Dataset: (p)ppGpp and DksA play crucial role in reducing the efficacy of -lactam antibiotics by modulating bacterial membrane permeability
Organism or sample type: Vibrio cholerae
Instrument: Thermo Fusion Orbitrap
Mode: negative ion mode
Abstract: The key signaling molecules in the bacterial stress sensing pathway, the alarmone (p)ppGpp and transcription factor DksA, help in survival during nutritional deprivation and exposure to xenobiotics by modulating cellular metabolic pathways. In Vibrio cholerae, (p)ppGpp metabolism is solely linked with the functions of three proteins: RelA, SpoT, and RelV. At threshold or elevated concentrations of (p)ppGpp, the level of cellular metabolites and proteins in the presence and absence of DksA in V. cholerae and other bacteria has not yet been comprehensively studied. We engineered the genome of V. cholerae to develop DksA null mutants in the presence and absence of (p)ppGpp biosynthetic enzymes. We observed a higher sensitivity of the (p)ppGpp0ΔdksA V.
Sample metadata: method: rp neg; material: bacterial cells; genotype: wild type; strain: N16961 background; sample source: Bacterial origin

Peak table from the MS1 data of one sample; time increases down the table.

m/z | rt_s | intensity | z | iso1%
165.019 | 425 | 2.2e4 | - | -
155.071 | 425 | 4.9e3 | - | -
111.009 | 425 | 4.4e3 | - | -
242.976 | 425 | 4.4e3 | - | -
221.903 | 425 | 4.2e3 | - | -
248.922 | 425 | 3.7e3 | - | -
193.035 | 425 | 3.4e3 | - | -
344.912 | 425 | 3.4e3 | - | -
392.868 | 425 | 2.9e3 | - | -
222.950 | 425 | 2.8e3 | - | -
230.956 | 426 | 2.6e4 | - | -
388.874 | 426 | 7.3e3 | - | -
192.959 | 426 | 3.8e3 | - | -
428.871 | 428 | 3.8e3 | - | -
306.924 | 428 | 3.1e3 | - | -
514.820 | 428 | 3.0e3 | - | -
195.968 | 428 | 2.8e3 | - | -
401.241 | 430 | 2.6e4 | - | -
212.979 | 430 | 1.2e4 | - | -
200.998 | 430 | 5.4e3 | - | -
576.864 | 430 | 4.4e3 | - | -
349.912 | 430 | 4.2e3 | - | -
480.886 | 430 | 4.0e3 | - | -
254.939 | 430 | 2.8e3 | - | -
131.071 | 432 | 2.1e4 | - | -
115.040 | 432 | 2.1e4 | - | -
152.978 | 432 | 2.0e4 | - | -
207.012 | 432 | 1.3e4 | - | -
170.944 | 432 | 8.8e3 | - | -
400.910 | 432 | 6.8e3 | - | -
250.884 | 432 | 4.5e3 | - | -
146.944 | 432 | 3.4e3 | - | -
232.935 | 432 | 3.2e3 | - | -
136.040 | 432 | 2.7e3 | - | -
168.989 | 433 | 2.9e4 | - | -
91.014 | 433 | 1.7e4 | - | -
448.168 | 433 | 9.9e3 | - | -
443.176 | 433 | 5.9e3 | - | -
151.040 | 433 | 4.2e3 | - | -
187.934 | 433 | 4.2e3 | - | -
417.900 | 433 | 3.6e3 | - | -
114.990 | 435 | 8.2e3 | - | -
162.940 | 435 | 4.3e3 | - | -
424.911 | 435 | 3.5e3 | - | -
191.020 | 435 | 3.2e3 | - | -
363.029 | 435 | 3.1e3 | - | -
90.993 | 437 | 1.7e4 | - | -
199.060 | 437 | 6.1e3 | - | -
100.004 | 437 | 4.6e3 | - | -
174.828 | 437 | 4.0e3 | - | -
236.999 | 437 | 3.9e3 | - | -
125.024 | 437 | 3.6e3 | - | -
223.840 | 437 | 3.2e3 | - | -
121.944 | 439 | 2.3e4 | - | -
884.510 | 439 | 9.6e3 | - | -
167.035 | 440 | 1.0e4 | - | -
101.934 | 440 | 4.8e3 | - | -
166.995 | 440 | 3.0e3 | - | -
296.951 | 440 | 2.6e3 | - | -
251.060 | 442 | 1.9e4 | - | -
187.061 | 442 | 9.8e3 | - | -
159.103 | 442 | 5.8e3 | - | -
174.829 | 442 | 5.0e3 | - | -
472.834 | 442 | 3.1e3 | - | -
112.999 | 444 | 1.6e4 | - | -
508.877 | 444 | 5.5e3 | - | -
330.921 | 444 | 4.6e3 | - | -
159.979 | 446 | 1.4e4 | - | -
327.859 | 446 | 4.0e3 | - | -
644.851 | 446 | 3.9e3 | - | -
273.996 | 446 | 3.9e3 | - | -
186.114 | 448 | 2.3e4 | - | -
712.843 | 448 | 1.8e4 | - | -
520.837 | 448 | 5.4e3 | - | -
660.824 | 448 | 4.8e3 | - | -
325.988 | 448 | 3.7e3 | - | -
73.029 | 448 | 3.2e3 | - | -
248.887 | 449 | 9.7e3 | - | -
91.235 | 449 | 6.6e3 | - | -
225.927 | 449 | 3.3e3 | - | -
332.922 | 451 | 7.7e3 | - | -
588.825 | 451 | 5.4e3 | - | -
536.884 | 451 | 4.4e3 | - | -
511.853 | 451 | 4.3e3 | - | -
554.891 | 451 | 3.0e3 | - | -
91.015 | 453 | 1.4e4 | - | -
191.014 | 453 | 1.0e4 | - | -
245.984 | 453 | 7.2e3 | - | -
184.950 | 453 | 4.9e3 | - | -
178.994 | 453 | 4.7e3 | - | -
181.977 | 453 | 4.7e3 | - | -
187.934 | 453 | 4.1e3 | - | -
179.035 | 455 | 8.8e3 | - | -
446.833 | 455 | 5.1e3 | - | -
205.029 | 455 | 4.8e3 | - | -
348.859 | 455 | 4.6e3 | - | -
248.999 | 455 | 3.7e3 | - | -
240.911 | 455 | 3.6e3 | - | -
589.842 | 455 | 3.4e3 | - | -
447.919 | 456 | 5.0e3 | - | -
113.061 | 456 | 4.5e3 | - | -
201.889 | 456 | 4.2e3 | - | -
428.871 | 456 | 3.5e3 | - | -
159.982 | 456 | 3.3e3 | - | -
260.005 | 458 | 6.5e3 | - | -
230.900 | 458 | 4.9e3 | - | -
656.886 | 458 | 4.2e3 | - | -
188.998 | 460 | 1.1e4 | - | -
199.098 | 460 | 4.6e3 | - | -
167.035 | 460 | 3.8e3 | - | -
208.937 | 462 | 1.0e4 | - | -
90.773 | 462 | 4.9e3 | - | -
155.071 | 462 | 4.8e3 | - | -
222.984 | 462 | 4.7e3 | - | -
214.953 | 462 | 4.5e3 | - | -
142.996 | 462 | 4.0e3 | - | -
168.991 | 462 | 3.1e3 | - | -
159.007 | 463 | 8.1e3 | - | -
547.857 | 463 | 6.2e3 | - | -
174.828 | 463 | 5.1e3 | - | -
219.952 | 463 | 4.4e3 | - | -
514.820 | 463 | 3.9e3 | - | -
144.045 | 465 | 2.0e4 | - | -
219.031 | 465 | 1.5e4 | - | -
285.001 | 465 | 1.0e4 | - | -
163.040 | 465 | 8.5e3 | - | -
136.863 | 465 | 5.8e3 | - | -
127.001 | 465 | 4.8e3 | - | -
315.028 | 465 | 4.3e3 | - | -
438.874 | 465 | 3.9e3 | - | -
195.064 | 467 | 1.7e4 | - | -
228.994 | 467 | 1.6e4 | - | -
280.938 | 467 | 9.6e3 | - | -
199.043 | 467 | 8.8e3 | - | -
264.992 | 467 | 8.4e3 | - | -
178.949 | 467 | 7.8e3 | - | -
290.971 | 467 | 6.0e3 | - | -
297.017 | 467 | 4.9e3 | - | -
302.899 | 467 | 4.9e3 | - | -
432.866 | 467 | 3.8e3 | - | -
151.040 | 467 | 3.7e3 | - | -
304.006 | 467 | 3.4e3 | - | -
514.325 | 469 | 2.4e4 | - | -
292.006 | 469 | 1.2e4 | - | -
401.852 | 469 | 9.6e3 | - | -
233.002 | 469 | 7.9e3 | - | -
453.868 | 469 | 7.1e3 | - | -
90.995 | 469 | 7.0e3 | - | -
468.897 | 469 | 5.4e3 | - | -
147.030 | 469 | 5.2e3 | - | -
349.912 | 469 | 3.9e3 | - | -
186.982 | 469 | 3.9e3 | - | -
148.970 | 471 | 1.6e4 | - | -
157.087 | 471 | 8.7e3 | - | -
277.991 | 471 | 4.4e3 | - | -
660.824 | 471 | 4.2e3 | - | -
129.936 | 471 | 4.1e3 | - | -
304.909 | 471 | 3.5e3 | - | -
372.214 | 472 | 2.0e4 | - | -
90.993 | 472 | 1.9e4 | - | -
91.014 | 472 | 1.8e4 | - | -
168.836 | 472 | 1.5e4 | - | -
196.984 | 472 | 1.2e4 | - | -
214.994 | 472 | 8.8e3 | - | -
667.859 | 472 | 6.2e3 | - | -
126.979 | 472 | 5.3e3 | - | -
127.076 | 474 | 1.8e4 | - | -
199.000 | 474 | 1.5e4 | - | -
175.969 | 474 | 1.3e4 | - | -
234.912 | 474 | 6.6e3 | - | -
178.994 | 474 | 5.0e3 | - | -
408.887 | 474 | 5.0e3 | - | -
212.998 | 474 | 4.6e3 | - | -
305.007 | 474 | 3.8e3 | - | -
172.830 | 476 | 1.3e4 | - | -
168.030 | 476 | 7.3e3 | - | -
181.977 | 476 | 5.9e3 | - | -
90.995 | 478 | 1.4e4 | - | -
269.006 | 478 | 9.3e3 | - | -
340.900 | 478 | 7.9e3 | - | -
299.016 | 478 | 7.4e3 | - | -
267.010 | 478 | 5.9e3 | - | -
381.868 | 478 | 5.7e3 | - | -
249.905 | 478 | 5.0e3 | - | -
174.829 | 478 | 4.8e3 | - | -
146.987 | 478 | 4.5e3 | - | -
279.867 | 478 | 3.9e3 | - | -
500.853 | 478 | 3.7e3 | - | -
269.103 | 479 | 2.4e4 | - | -
520.837 | 479 | 5.8e3 | - | -
221.004 | 481 | 1.3e4 | - | -
145.050 | 481 | 1.1e4 | - | -
224.999 | 481 | 7.8e3 | - | -
456.862 | 481 | 7.5e3 | - | -
386.859 | 481 | 6.9e3 | - | -
264.935 | 481 | 6.4e3 | - | -
227.967 | 481 | 6.3e3 | - | -
169.008 | 481 | 5.9e3 | - | -
152.997 | 483 | 1.3e4 | - | -
289.012 | 483 | 1.1e4 | - | -
242.990 | 483 | 9.8e3 | - | -
315.878 | 483 | 5.5e3 | - | -
492.899 | 483 | 4.7e3 | - | -
223.020 | 485 | 2.4e4 | - | -
236.979 | 485 | 1.7e4 | - | -
216.993 | 485 | 1.4e4 | - | -
233.004 | 485 | 7.8e3 | - | -
154.933 | 485 | 5.7e3 | - | -
307.022 | 485 | 4.8e3 | - | -
169.087 | 485 | 4.4e3 | - | -
412.899 | 485 | 4.3e3 | - | -
286.996 | 487 | 2.3e4 | - | -
170.833 | 487 | 2.0e4 | - | -
153.056 | 487 | 1.9e4 | - | -
197.046 | 487 | 1.8e4 | - | -
143.071 | 487 | 1.2e4 | - | -
350.928 | 487 | 1.1e4 | - | -
244.972 | 487 | 6.1e3 | - | -
372.994 | 487 | 5.1e3 | - | -
127.001 | 487 | 4.4e3 | - | -
183.005 | 488 | 2.8e4 | - | -
175.959 | 488 | 1.2e4 | - | -
173.003 | 488 | 1.2e4 | - | -
254.990 | 488 | 1.1e4 | - | -
185.082 | 488 | 8.7e3 | - | -
213.016 | 488 | 8.6e3 | - | -
452.850 | 488 | 8.0e3 | - | -
281.006 | 488 | 7.1e3 | - | -
588.825 | 488 | 5.3e3 | - | -
290.971 | 488 | 4.6e3 | - | -
294.982 | 490 | 2.3e4 | - | -
146.961 | 490 | 1.7e4 | - | -
297.135 | 490 | 1.4e4 | - | -
317.007 | 490 | 1.2e4 | - | -
154.992 | 490 | 8.5e3 | - | -
598.854 | 490 | 8.3e3 | - | -
275.016 | 490 | 6.3e3 | - | -
361.969 | 490 | 6.1e3 | - | -
409.014 | 490 | 5.2e3 | - | -
249.905 | 490 | 4.0e3 | - | -
327.921 | 492 | 1.9e4 | - | -
316.875 | 492 | 1.3e4 | - | -
257.006 | 492 | 9.0e3 | - | -
292.011 | 492 | 8.9e3 | - | -
248.979 | 492 | 8.7e3 | - | -
119.035 | 492 | 6.4e3 | - | -
172.958 | 492 | 5.3e3 | - | -
211.000 | 494 | 2.9e4 | - | -
363.029 | 494 | 8.6e3 | - | -
193.009 | 494 | 8.1e3 | - | -
239.011 | 494 | 7.4e3 | - | -
320.982 | 494 | 6.9e3 | - | -
224.979 | 494 | 6.3e3 | - | -
317.952 | 494 | 6.2e3 | - | -
199.887 | 494 | 5.1e3 | - | -
640.840 | 494 | 4.7e3 | - | -
401.026 | 494 | 4.7e3 | - | -
147.963 | 495 | 9.9e3 | - | -
321.997 | 495 | 8.5e3 | - | -
305.007 | 495 | 7.0e3 | - | -
236.999 | 495 | 6.2e3 | - | -
164.927 | 497 | 2.9e4 | - | -
248.999 | 497 | 1.3e4 | - | -
204.957 | 497 | 1.2e4 | - | -
291.986 | 497 | 1.1e4 | - | -
302.991 | 497 | 1.0e4 | - | -
237.036 | 497 | 8.7e3 | - | -
576.864 | 497 | 5.5e3 | - | -
234.912 | 497 | 4.3e3 | - | -
170.987 | 499 | 1.4e4 | - | -
160.976 | 501 | 1.4e4 | - | -
325.988 | 501 | 8.8e3 | - | -
206.989 | 502 | 3.3e4 | - | -
309.997 | 502 | 3.1e4 | - | -
277.067 | 502 | 1.9e4 | - | -
349.013 | 502 | 1.3e4 | - | -
261.017 | 502 | 1.3e4 | - | -
530.866 | 502 | 1.2e4 | - | -
282.978 | 502 | 1.2e4 | - | -
198.923 | 502 | 7.4e3 | - | -
205.029 | 502 | 5.6e3 | - | -
500.853 | 502 | 5.4e3 | - | -
208.984 | 504 | 2.4e4 | - | -
90.995 | 504 | 1.3e4 | - | -
243.124 | 504 | 9.9e3 | - | -
422.991 | 504 | 8.8e3 | - | -
197.963 | 506 | 2.8e4 | - | -
171.103 | 506 | 2.6e4 | - | -
300.902 | 506 | 1.6e4 | - | -
304.914 | 506 | 1.0e4 | - | -
281.006 | 506 | 9.2e3 | - | -
303.028 | 506 | 8.2e3 | - | -
393.894 | 506 | 7.6e3 | - | -
656.886 | 506 | 6.8e3 | - | -
139.076 | 506 | 6.5e3 | - | -
90.993 | 508 | 2.3e4 | - | -
204.989 | 508 | 2.1e4 | - | -
334.998 | 508 | 1.5e4 | - | -
205.009 | 508 | 1.3e4 | - | -
524.849 | 508 | 7.8e3 | - | -
324.017 | 508 | 7.6e3 | - | -
459.011 | 508 | 7.4e3 | - | -
181.917 | 508 | 7.3e3 | - | -
599.871 | 508 | 7.2e3 | - | -
440.889 | 508 | 7.2e3 | - | -
307.022 | 508 | 6.7e3 | - | -
272.981 | 510 | 1.7e4 | - | -
253.011 | 510 | 1.3e4 | - | -
354.003 | 510 | 1.3e4 | - | -
364.988 | 510 | 8.1e3 | - | -
595.860 | 510 | 5.4e3 | - | -
415.005 | 510 | 5.1e3 | - | -
319.003 | 511 | 2.6e4 | - | -
259.934 | 511 | 2.5e4 | - | -
274.996 | 511 | 2.5e4 | - | -
255.026 | 511 | 2.0e4 | - | -
463.896 | 511 | 1.3e4 | - | -
352.988 | 511 | 1.3e4 | - | -
277.009 | 511 | 8.6e3 | - | -
432.865 | 511 | 5.9e3 | - | -
268.985 | 513 | 3.2e4 | - | -
121.944 | 513 | 3.0e4 | - | -
399.010 | 513 | 2.3e4 | - | -
365.024 | 513 | 1.7e4 | - | -
243.006 | 513 | 1.5e4 | - | -
186.999 | 513 | 1.5e4 | - | -
301.012 | 513 | 1.5e4 | - | -
207.005 | 513 | 1.3e4 | - | -
498.916 | 513 | 8.0e3 | - | -
357.995 | 513 | 7.5e3 | - | -
370.887 | 513 | 6.9e3 | - | -
332.922 | 513 | 6.7e3 | - | -
103.976 | 513 | 6.5e3 | - | -
479.017 | 513 | 5.9e3 | - | -
286.976 | 515 | 2.6e4 | - | -
307.003 | 515 | 2.3e4 | - | -
333.018 | 515 | 2.2e4 | - | -
447.130 | 515 | 1.6e4 | - | -
650.869 | 515 | 9.5e3 | - | -
387.115 | 515 | 7.2e3 | - | -
300.992 | 517 | 3.3e4 | - | -
325.013 | 517 | 2.4e4 | - | -
174.999 | 517 | 1.9e4 | - | -
321.018 | 517 | 1.6e4 | - | -
342.008 | 517 | 1.3e4 | - | -
371.993 | 517 | 1.2e4 | - | -
315.028 | 517 | 1.1e4 | - | -
346.997 | 517 | 9.0e3 | - | -
166.924 | 517 | 8.8e3 | - | -
543.213 | 517 | 8.3e3 | - | -
444.995 | 517 | 8.0e3 | - | -
454.998 | 517 | 7.5e3 | - | -
339.009 | 518 | 3.3e4 | - | -
190.994 | 518 | 2.4e4 | - | -
395.909 | 518 | 1.9e4 | - | -
227.011 | 518 | 1.7e4 | - | -
287.033 | 518 | 1.7e4 | - | -
152.035 | 518 | 1.6e4 | - | -
459.884 | 518 | 1.3e4 | - | -
148.950 | 518 | 1.0e4 | - | -
228.903 | 518 | 9.4e3 | - | -
605.888 | 518 | 8.9e3 | - | -
347.034 | 518 | 8.4e3 | - | -
239.093 | 518 | 8.0e3 | - | -
127.001 | 518 | 6.6e3 | - | -
271.001 | 520 | 2.7e4 | - | -
278.991 | 520 | 2.4e4 | - | -
195.005 | 520 | 1.7e4 | - | -
309.014 | 520 | 1.1e4 | - | -
324.013 | 520 | 8.7e3 | - | -
163.040 | 520 | 7.3e3 | - | -
285.017 | 522 | 1.5e4 | - | -
233.004 | 522 | 1.4e4 | - | -
445.032 | 522 | 1.4e4 | - | -
369.019 | 522 | 1.1e4 | - | -
90.994 | 522 | 1.1e4 | - | -
572.852 | 522 | 9.2e3 | - | -
242.986 | 524 | 3.2e4 | - | -
383.015 | 524 | 3.2e4 | - | -
260.997 | 524 | 3.0e4 | - | -
252.991 | 524 | 2.5e4 | - | -
294.999 | 524 | 2.4e4 | - | -
236.996 | 524 | 2.1e4 | - | -
263.012 | 524 | 1.8e4 | - | -
243.956 | 524 | 1.4e4 | - | -
359.999 | 524 | 1.3e4 | - | -
251.011 | 524 | 1.2e4 | - | -
271.018 | 524 | 1.1e4 | - | -
301.048 | 524 | 1.1e4 | - | -
284.981 | 524 | 9.1e3 | - | -
249.016 | 524 | 8.6e3 | - | -
154.933 | 524 | 6.7e3 | - | -
311.013 | 526 | 3.2e4 | - | -
514.893 | 526 | 2.5e4 | - | -
202.994 | 526 | 2.1e4 | - | -
257.002 | 526 | 2.0e4 | - | -
240.929 | 526 | 1.7e4 | - | -
146.961 | 526 | 1.6e4 | - | -
342.003 | 526 | 1.3e4 | - | -
225.016 | 526 | 8.3e3 | - | -
